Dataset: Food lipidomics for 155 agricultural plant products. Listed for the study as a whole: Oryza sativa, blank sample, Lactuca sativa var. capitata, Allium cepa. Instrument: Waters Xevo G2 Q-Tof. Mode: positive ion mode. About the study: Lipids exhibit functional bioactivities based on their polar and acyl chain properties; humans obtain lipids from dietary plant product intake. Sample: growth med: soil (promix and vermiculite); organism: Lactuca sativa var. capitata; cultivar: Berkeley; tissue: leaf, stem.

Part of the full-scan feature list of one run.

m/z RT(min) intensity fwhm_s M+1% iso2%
191.070 1.29 3.7e3 6 12 -
167.033 1.29 2.5e3 8 - -
251.128 1.29 2.2e3 7 - -
209.081 1.31 7.1e3 7 14 -
167.035 1.31 2.6e3 7 - -
518.324 1.39 1.8e3 11 - -
999.548 1.40 2.7e3 3 77 -
999.802 1.40 2.3e3 5 17 -
999.565 1.41 1.7e3 4 119 -
518.318 1.42 2.0e3 5 - -
318.298 1.48 1.6e3 6 - -
409.272 1.51 6.3e3 5 - -
497.309 1.51 5.2e3 6 26 -
335.257 1.51 2.3e3 9 27 -
546.359 1.56 1.6e3 10 23 -
353.267 1.58 2.1e4 10 27 4
532.346 1.59 1.1e4 10 31 -
537.301 1.59 7.1e3 8 29 6
261.222 1.59 3.5e3 9 - -
515.321 1.59 2.0e3 5 35 -
583.412 1.61 3.2e3 8 41 -
520.338 1.69 5.9e3 7 - -
409.273 1.71 3.4e3 4 32 -
521.341 1.72 1.8e3 11 20 -
618.425 1.73 2.5e3 5 - -
290.232 1.76 2.5e3 4 16 -
201.187 1.76 1.8e3 2 - -
504.322 1.79 2.5e4 4 37 6
487.295 1.80 1.4e4 4 27 3
545.348 1.80 3.5e3 5 - -
547.358 1.80 1.7e3 3 - -
546.362 1.81 1.7e3 4 - -
518.340 1.81 1.6e3 5 31 -
228.232 1.83 2.0e3 5 - -
995.804 1.84 1.9e4 4 61 -
995.554 1.84 1.7e4 4 102 -
995.303 1.84 7.7e3 3 - -
1326.732 1.84 2.7e3 3 216 -
618.427 1.88 2.8e3 5 - -
496.339 1.90 5.9e3 4 28 -
1322.414 1.95 5.4e3 3 20 -
1322.746 1.95 2.3e3 4 29 -
991.806 1.96 1.7e4 4 12 -
991.555 1.96 1.3e4 4 98 -
992.308 1.96 7.6e3 4 - -
1322.077 1.96 6.0e3 4 33 -
991.306 1.96 5.2e3 5 - -
1321.399 1.96 2.0e3 5 - -
992.797 1.96 1.8e3 4 - -
393.280 1.96 1.7e3 3 - -
353.268 1.98 1.4e4 5 23 4
375.260 1.98 1.0e4 4 - -
261.221 1.98 5.1e3 5 19 -
370.293 1.98 2.4e3 5 35 -
702.470 2.01 1.6e3 5 32 -
335.255 2.01 1.6e3 6 - -
619.428 2.04 1.2e4 4 37 10
618.423 2.04 1.1e4 5 - -
888.529 2.07 1.6e3 4 48 -
259.203 2.08 1.6e3 3 - -
324.288 2.08 2.2e3 3 24 -
336.324 2.09 1.7e3 4 - -
700.447 2.12 1.8e3 8 38 -
383.313 2.16 8.6e3 4 25 -
352.321 2.16 1.6e3 4 26 -
566.377 2.17 1.4e5 5 33 7
512.331 2.17 1.6e3 4 18 -
620.438 2.17 1.6e3 5 - -
704.482 2.25 4.0e3 5 32 14
377.263 2.26 4.7e3 7 25 -
315.252 2.27 3.9e4 5 20 -
355.282 2.27 1.2e4 5 22 -
263.237 2.27 1.2e4 5 19 -
377.267 2.27 6.3e3 7 19 -
337.272 2.27 4.9e3 6 - -
245.226 2.27 4.8e3 5 - -
259.191 2.27 3.9e3 5 - -
372.310 2.27 3.8e3 5 - -
301.238 2.27 3.3e3 4 - -
241.180 2.27 2.7e3 5 - -
662.434 2.27 2.7e3 5 - -
814.518 2.30 3.3e3 5 52 15
1155.659 2.32 4.8e3 5 14 -
1154.656 2.32 3.0e3 4 - -
800.508 2.32 2.3e3 4 45 -
726.475 2.33 1.4e4 3 38 12
731.432 2.33 6.2e3 3 - -
772.473 2.33 4.8e3 4 33 -
529.388 2.33 2.9e3 4 - -
256.264 2.36 8.6e3 3 22 -
702.467 2.36 5.5e3 6 36 -
827.534 2.38 2.8e3 4 - -
660.423 2.39 3.1e3 6 44 -
826.519 2.39 5.7e3 5 52 22
619.438 2.39 1.9e3 3 - -
660.434 2.39 1.8e3 5 - -
784.474 2.42 7.8e3 5 - -
680.479 2.43 2.6e3 7 - -
638.439 2.46 4.3e3 5 40 -
331.285 2.49 6.9e3 3 - -
